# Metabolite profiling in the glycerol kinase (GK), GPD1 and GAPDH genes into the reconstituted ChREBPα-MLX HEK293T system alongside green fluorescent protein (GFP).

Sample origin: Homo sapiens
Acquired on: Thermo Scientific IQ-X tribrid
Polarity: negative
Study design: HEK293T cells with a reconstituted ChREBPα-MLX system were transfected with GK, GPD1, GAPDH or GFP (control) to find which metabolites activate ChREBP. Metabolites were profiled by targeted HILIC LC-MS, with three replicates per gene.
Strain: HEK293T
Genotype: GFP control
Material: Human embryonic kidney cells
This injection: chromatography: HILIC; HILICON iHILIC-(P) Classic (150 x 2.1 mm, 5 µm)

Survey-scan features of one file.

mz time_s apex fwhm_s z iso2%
228.932 242 1.7e5 12 - -
292.140 242 1.1e5 11 1 -
166.957 242 8.8e4 12 - -
294.903 242 8.2e4 12 - -
204.913 242 6.7e4 12 - -
89.022 242 6.6e4 9 - -
244.906 242 5.5e4 12 - -
310.877 242 5.0e4 12 - -
138.941 242 3.9e4 15 - -
346.056 242 3.7e4 11 - -
116.017 242 3.7e4 11 - -
350.870 242 3.3e4 14 - -
171.960 242 3.0e4 12 - -
187.955 242 2.9e4 15 - -
144.975 242 2.2e4 8 - -
182.931 242 2.1e4 12 - -
295.807 242 1.9e4 68 - -
160.007 242 1.6e4 11 - -
188.939 244 1.6e5 12 - -
162.960 244 1.0e5 12 - -
116.960 244 5.8e4 21 - -
172.098 244 3.9e4 11 1 -
309.112 244 1.5e4 11 - -
185.082 245 4.0e4 9 - -
369.061 245 1.6e4 5 - -
100.986 247 1.1e5 9 - -
299.066 247 8.7e4 8 - -
255.233 247 3.6e4 97 - -
243.062 247 2.2e4 9 - -
174.077 247 2.1e4 6 - -
170.997 247 1.9e4 20 - -
172.991 247 1.7e4 8 - -
302.079 247 1.6e4 8 - -
275.047 248 6.3e4 8 - -
481.160 248 4.5e4 9 1 -
372.105 248 3.2e4 9 - -
497.172 250 1.9e5 12 1 8
513.145 250 1.1e5 12 1 14
251.078 250 2.7e4 10 - -
448.179 250 2.6e4 12 - -
103.999 251 3.0e4 10 - -
164.058 251 1.4e4 12 - -
388.116 253 1.8e5 12 1 -
539.140 253 5.3e4 9 - -
446.058 253 2.9e4 9 - -
96.977 253 2.7e4 21 - -
555.114 253 2.5e4 12 - -
581.108 253 2.5e4 7 - -
648.196 253 2.3e4 9 - -
410.097 253 2.2e4 13 - -
690.164 253 2.1e4 9 - -
317.015 253 2.1e4 10 - -
452.066 253 1.8e4 9 - -
295.033 254 1.9e5 10 1 6
82.030 254 1.9e5 9 - -
265.148 254 1.1e5 16 1 -
404.089 254 9.3e4 12 1 10
84.045 254 8.7e4 6 - -
464.182 254 5.9e4 7 1 -
95.980 254 5.3e4 66 - -
339.123 254 5.1e4 7 - -
128.419 254 4.9e4 7 - -
127.652 254 4.3e4 9 - -
103.015 254 3.3e4 9 - -
147.066 254 2.8e4 15 - -
485.192 254 2.4e4 7 - -
530.238 254 2.4e4 13 - -
355.127 254 2.3e4 10 - -
374.120 254 2.2e4 9 - -
79.957 254 2.1e4 15 - -
483.176 254 2.0e4 7 - -
212.007 254 2.0e4 12 - -
101.061 254 1.7e4 63 - -
110.025 254 1.5e4 19 - -
140.047 254 1.5e4 19 - -
226.083 256 1.5e5 7 1 -
190.010 256 1.3e5 12 - -
301.041 256 9.6e4 10 1 -
227.960 256 8.0e4 16 1 -
89.029 256 8.0e4 12 - -
430.084 256 7.4e4 9 1 -
224.093 256 4.0e4 7 - -
328.045 256 3.5e4 10 - -
247.093 256 3.5e4 9 - -
323.024 256 3.3e4 9 - -
80.965 256 3.1e4 19 - -
255.981 256 3.0e4 13 - -
240.049 256 2.6e4 10 - -
85.029 256 2.5e4 9 - -
78.959 256 2.3e4 9 - -
201.113 256 2.1e4 21 - -
93.035 256 2.0e4 12 - -
140.072 256 1.7e4 31 - -
597.082 256 1.6e4 7 - -
245.078 256 1.4e4 12 - -
165.991 257 1.1e5 16 1 7
176.002 257 8.6e4 7 - -
119.035 257 8.1e4 7 - -
253.050 257 6.1e4 7 - -
96.009 257 3.8e4 19 - -
296.100 257 1.5e4 10 - -
157.123 257 1.5e4 78 - -
173.082 259 4.6e4 7 - -
208.028 259 3.5e4 9 - -
205.984 259 3.2e4 15 - -
96.977 259 2.4e4 25 - -
330.130 259 1.7e4 26 - -
322.114 260 1.7e5 9 1 -
368.107 260 3.1e4 9 - -
560.212 260 2.9e4 7 - -
159.066 260 1.7e4 9 - -
189.040 262 1.2e5 9 1 -
196.073 262 2.8e4 9 - -
384.081 262 1.8e4 7 - -
360.071 262 1.7e4 7 - -
76.970 263 1.8e5 6 - -
221.012 263 1.1e5 6 - -
75.009 263 1.0e5 7 - -
199.072 263 7.7e4 7 1 -
237.080 263 2.5e4 9 - -
218.080 263 2.3e4 7 - -
493.138 263 2.1e4 6 - -
435.173 263 2.1e4 6 - -
477.163 263 2.0e4 7 - -
173.093 263 1.4e4 6 - -
84.045 265 1.1e5 10 - -
72.045 265 6.8e4 12 - -
244.063 265 6.2e4 7 - -
230.048 265 3.4e4 7 - -
313.044 265 2.9e4 9 - -
422.100 265 2.1e4 7 - -
243.067 265 1.8e4 7 - -
245.971 265 1.7e4 9 - -
301.085 266 1.0e5 6 - -
300.088 266 2.6e4 7 - -
297.070 268 8.1e4 10 1 -
315.081 268 2.0e4 10 - -
135.066 268 1.8e4 9 - -
116.038 268 1.8e4 7 - -
146.051 269 1.1e5 10 - -
304.084 269 5.6e4 7 - -
193.071 269 4.5e4 9 - -
173.057 269 4.5e4 9 - -
168.028 269 3.6e4 10 - -
692.321 269 3.3e4 12 1 11
406.126 269 3.1e4 10 - -
146.054 269 2.9e4 12 - -
144.103 269 2.1e4 9 - -
303.088 269 1.6e4 7 - -
279.060 271 2.1e5 9 1 -
87.009 271 6.8e4 12 - -
192.066 271 6.8e4 9 - -
75.009 271 4.8e4 15 - -
73.029 271 4.7e4 12 - -
72.009 271 4.1e4 7 - -
227.970 271 3.9e4 21 - -
307.084 271 2.2e4 6 - -
315.096 271 1.9e4 9 - -
539.140 271 1.6e4 9 1 -
389.119 271 1.5e4 9 - -
76.970 272 1.6e5 23 - -
139.051 272 8.4e4 6 - -
204.064 272 6.5e4 9 - -
301.042 272 5.3e4 7 - -
140.919 272 5.2e4 12 - -
273.958 272 4.1e4 7 - -
225.972 272 4.1e4 19 - -
165.069 272 4.0e4 7 - -
271.960 272 3.9e4 7 - -
121.041 272 1.6e4 70 - -
185.057 273 3.8e4 9 - -
268.996 273 2.5e4 7 - -
266.999 273 2.3e4 7 - -
190.072 273 1.5e4 7 - -
299.007 275 9.8e4 15 1 -
297.009 275 9.5e4 15 - -
283.068 275 1.7e4 9 - -
178.844 275 1.4e4 10 - -
186.045 276 1.5e5 6 - -
221.012 276 8.5e4 6 - -
247.063 276 5.3e4 7 - -
142.917 276 4.4e4 16 - -
120.012 276 1.4e4 7 - -
122.968 278 1.9e5 12 - -
100.986 278 1.8e5 6 - -
190.010 278 1.6e5 9 - -
259.073 278 1.3e5 17 - -
96.970 278 1.3e5 16 - -
162.960 278 6.5e4 12 - -
255.981 278 5.7e4 7 - -
299.066 278 3.9e4 13 - -
301.041 278 3.8e4 6 - -
295.974 278 3.3e4 10 - -
346.055 278 3.1e4 7 - -
103.999 278 2.9e4 6 - -
410.098 278 2.4e4 10 - -
365.037 278 2.0e4 12 - -
323.024 278 1.9e4 13 - -
212.017 278 1.9e4 15 - -
361.945 278 1.8e4 9 - -
